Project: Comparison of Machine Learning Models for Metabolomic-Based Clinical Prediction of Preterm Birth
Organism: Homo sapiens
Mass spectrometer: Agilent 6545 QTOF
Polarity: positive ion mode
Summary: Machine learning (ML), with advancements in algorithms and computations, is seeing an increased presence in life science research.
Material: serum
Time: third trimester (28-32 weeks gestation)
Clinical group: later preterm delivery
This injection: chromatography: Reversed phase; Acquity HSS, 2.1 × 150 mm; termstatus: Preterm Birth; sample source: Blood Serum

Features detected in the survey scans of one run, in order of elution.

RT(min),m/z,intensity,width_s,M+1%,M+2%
2.36,81.520,1.1e3,42,-,-
2.37,142.938,7.0e2,29,-,-
2.38,152.068,8.4e2,8,-,-
2.38,305.084,4.7e2,8,-,-
2.38,160.957,4.3e2,24,-,-
2.38,155.068,5.1e2,5,-,-
2.39,149.020,1.6e3,6,-,-
2.39,127.039,6.9e2,5,-,-
2.39,110.008,5.2e2,77,-,-
2.40,228.085,8.0e2,8,-,-
2.41,177.948,6.4e2,23,-,-
2.41,88.509,6.0e2,27,-,-
2.43,138.091,2.0e3,7,-,-
2.44,211.093,4.6e2,5,-,-
2.45,275.109,1.4e3,7,-,-
2.45,136.075,6.1e2,6,-,-
2.46,130.086,2.3e3,11,-,-
2.46,202.143,1.7e3,5,-,-
2.46,111.091,1.5e3,4,-,-
2.46,282.118,8.6e2,7,-,-
2.47,195.082,1.9e3,14,-,-
2.47,192.065,8.5e2,5,-,-
2.47,94.064,4.7e2,7,-,-
2.48,163.034,1.2e3,5,-,-
2.48,215.089,9.3e2,7,-,-
2.49,104.008,8.5e2,132,-,-
2.49,181.058,5.2e2,6,-,-
2.49,187.094,2.6e3,6,-,-
2.50,211.106,4.8e2,6,-,-
2.50,164.920,8.6e2,43,-,-
2.51,69.494,4.5e2,25,-,-
2.51,225.122,8.7e2,6,-,-
2.53,215.052,5.3e2,11,-,-
2.53,118.065,4.9e2,7,-,-
2.54,149.059,3.0e3,6,-,-
2.54,210.049,1.7e3,5,-,-
2.54,280.091,5.2e2,4,-,-
2.55,77.038,2.1e3,6,-,-
2.55,243.083,1.4e3,10,-,-
2.55,172.096,7.8e2,5,-,-
2.55,250.038,6.8e2,5,-,-
2.55,93.070,1.1e3,6,-,-
2.55,283.164,7.8e2,8,-,-
2.55,257.098,5.0e2,8,-,-
2.56,91.054,2.1e3,5,-,-
2.56,105.070,8.8e2,5,-,-
2.56,188.068,2.2e3,6,18,-
2.56,102.046,8.4e2,6,-,-
2.56,119.073,6.1e2,6,-,-
2.57,167.067,1.5e3,11,-,-
2.58,175.107,1.0e3,5,-,-
2.58,187.012,4.5e2,5,-,-
2.60,328.138,6.1e2,19,-,-
2.61,113.049,4.3e2,2,-,-
2.62,189.043,2.8e3,5,-,-
2.62,229.068,1.7e3,9,21,-
2.62,185.078,2.7e3,10,-,-
2.62,87.080,1.3e3,5,-,-
2.63,92.535,1.4e3,6,-,-
2.63,118.046,1.3e3,5,-,-
2.65,222.127,1.2e3,6,-,-
2.65,159.065,6.9e2,6,-,-
2.66,211.057,6.3e2,12,-,-
2.66,203.052,1.4e3,6,-,-
2.66,228.091,8.2e2,14,-,-
2.67,261.058,6.5e2,6,-,-
2.67,90.028,5.2e2,4,-,-
2.67,240.101,5.2e2,6,-,-
2.67,184.027,4.3e2,5,-,-
2.68,173.080,2.5e3,6,-,-
2.68,99.044,5.3e2,5,-,-
2.68,239.076,4.4e2,4,-,-
2.69,158.117,2.0e3,5,-,-
2.69,158.002,1.4e3,131,-,-
2.69,115.023,5.3e2,5,-,-
2.70,90.091,2.2e3,7,-,-
2.70,247.114,1.3e3,7,-,-
2.70,204.123,1.1e3,5,-,-
2.72,114.091,1.2e3,7,-,-
2.72,125.071,2.8e3,5,-,-
2.72,285.177,1.3e3,5,-,-
2.73,147.030,1.3e3,167,-,-
2.74,326.242,6.1e2,6,-,-
2.74,233.099,5.5e2,28,-,-
2.76,180.101,5.3e2,5,-,-
2.77,181.094,8.7e2,15,-,-
2.77,187.093,1.2e3,5,-,-
2.77,61.007,1.1e3,107,-,-
2.77,186.074,5.7e2,6,-,-
2.79,139.075,6.3e2,4,-,-
2.79,193.046,4.5e2,5,-,-
2.80,120.531,6.2e2,5,-,-
2.80,219.112,5.0e2,6,-,-
2.80,205.044,1.1e3,5,-,-
2.80,261.120,9.1e2,12,-,-
2.80,195.063,6.7e2,5,-,-
2.81,125.059,5.3e2,4,-,-
2.82,164.068,1.1e3,6,-,-
2.83,334.172,1.3e3,4,-,-
2.83,224.127,1.0e3,7,-,-
2.83,321.141,1.6e3,5,-,-
2.83,299.159,8.7e2,4,-,-
2.84,185.042,5.7e2,4,-,-
2.85,216.123,6.0e2,3,-,-
2.85,247.114,1.4e3,5,-,-
2.85,307.161,5.3e2,5,-,-
2.86,320.157,1.3e3,5,-,-
2.86,91.504,5.1e2,35,-,-
2.86,123.091,1.0e3,20,-,-
2.86,218.174,8.8e2,3,-,-
2.87,240.084,4.3e2,5,-,-
2.87,182.078,7.6e2,6,-,-
2.88,130.065,5.9e2,8,-,-
2.88,165.052,5.8e2,11,-,-
2.88,245.099,2.8e3,6,9,-
2.88,171.062,2.3e3,4,-,-
2.88,207.087,1.6e3,4,-,-
2.88,224.089,6.3e2,4,-,-
2.88,194.117,5.3e2,16,-,-
2.89,215.088,1.5e3,4,-,-
2.90,201.073,2.2e3,5,-,-
2.90,167.067,2.5e3,4,-,-
2.90,228.084,5.6e2,4,-,-
2.90,437.310,5.0e2,3,-,-
2.90,152.107,4.6e2,4,-,-
2.91,197.078,1.9e3,5,-,-
2.91,211.093,8.2e2,4,-,-
2.91,203.088,7.6e2,15,-,-
2.91,289.124,6.9e2,5,-,-
2.91,200.071,6.2e2,3,-,-
2.92,170.078,7.1e2,6,-,-
2.92,249.084,4.9e2,4,-,-
2.92,226.104,4.5e2,8,-,-
2.93,222.079,1.5e3,3,-,-
2.93,302.146,6.9e2,3,-,-
2.93,290.158,6.1e2,3,-,-
2.93,155.068,6.0e2,10,-,-
2.93,90.976,4.7e2,24,-,-
2.93,102.091,4.3e2,4,-,-
2.94,184.169,9.5e2,4,-,-
2.94,211.057,4.5e2,5,-,-
2.97,164.068,1.2e3,5,-,-
2.97,233.076,1.0e3,4,-,-
2.97,296.064,9.7e2,3,-,-
2.97,219.053,9.2e2,4,-,-
2.97,212.148,8.2e2,4,-,-
2.97,117.540,6.6e2,4,-,-
2.97,107.541,4.5e2,3,-,-
2.98,379.710,1.0e3,4,48,-
2.98,180.063,1.0e3,8,-,-
2.98,106.004,5.2e2,114,-,-
2.98,125.025,4.7e2,4,-,-
2.99,255.083,8.1e2,9,-,-
2.99,277.124,7.9e2,7,-,-
2.99,181.047,7.6e2,5,-,-
2.99,122.096,5.0e2,25,-,-
2.99,138.053,1.5e3,5,-,-
2.99,242.100,9.9e2,4,-,-
2.99,116.070,9.8e2,5,-,-
2.99,273.093,7.1e2,7,-,-
2.99,271.078,5.4e2,4,-,-
3.01,206.138,5.4e2,2,-,-
3.01,437.310,8.0e2,4,-,-
3.02,195.063,9.2e2,5,-,-
3.02,223.106,6.2e2,3,-,-
3.02,249.159,1.4e3,5,-,-
3.03,84.960,2.1e3,196,-,-
3.03,178.122,5.8e2,26,-,-
3.03,214.143,5.7e2,5,-,-
3.03,249.064,5.5e2,4,-,-
3.03,289.124,6.3e2,5,-,-
3.04,102.032,4.3e2,3,-,-
3.04,146.117,6.4e2,3,-,-
3.05,232.153,2.9e3,4,15,-
3.06,218.137,6.5e2,3,-,-
3.06,96.960,4.8e2,204,-,-
3.06,226.104,2.6e3,6,15,-
3.06,233.099,1.9e3,3,-,-
3.07,167.067,1.7e3,4,-,-
3.07,238.106,4.7e2,5,-,-
3.08,268.115,2.7e3,4,13,-
3.08,170.081,7.0e2,4,-,-
3.08,254.099,5.7e2,3,-,-
3.08,192.062,4.5e2,5,-,-
3.08,257.098,2.1e3,6,-,-
3.08,339.027,1.2e3,3,-,-
3.08,225.036,9.2e2,3,-,-
3.08,107.967,7.7e2,5,-,-
3.08,200.045,7.4e2,2,-,-
3.08,138.512,7.1e2,5,-,-
3.08,90.976,6.2e2,8,-,-
3.08,261.012,4.7e2,2,-,-
3.08,348.188,4.7e2,3,-,-
3.09,176.073,3.0e3,5,10,-
3.09,110.013,2.2e3,4,-,-
3.09,288.031,1.2e3,2,-,-
3.09,265.023,1.1e3,4,-,-
3.09,451.104,1.0e3,2,-,-
3.09,170.117,9.8e2,4,-,-
3.09,227.052,8.8e2,4,-,-
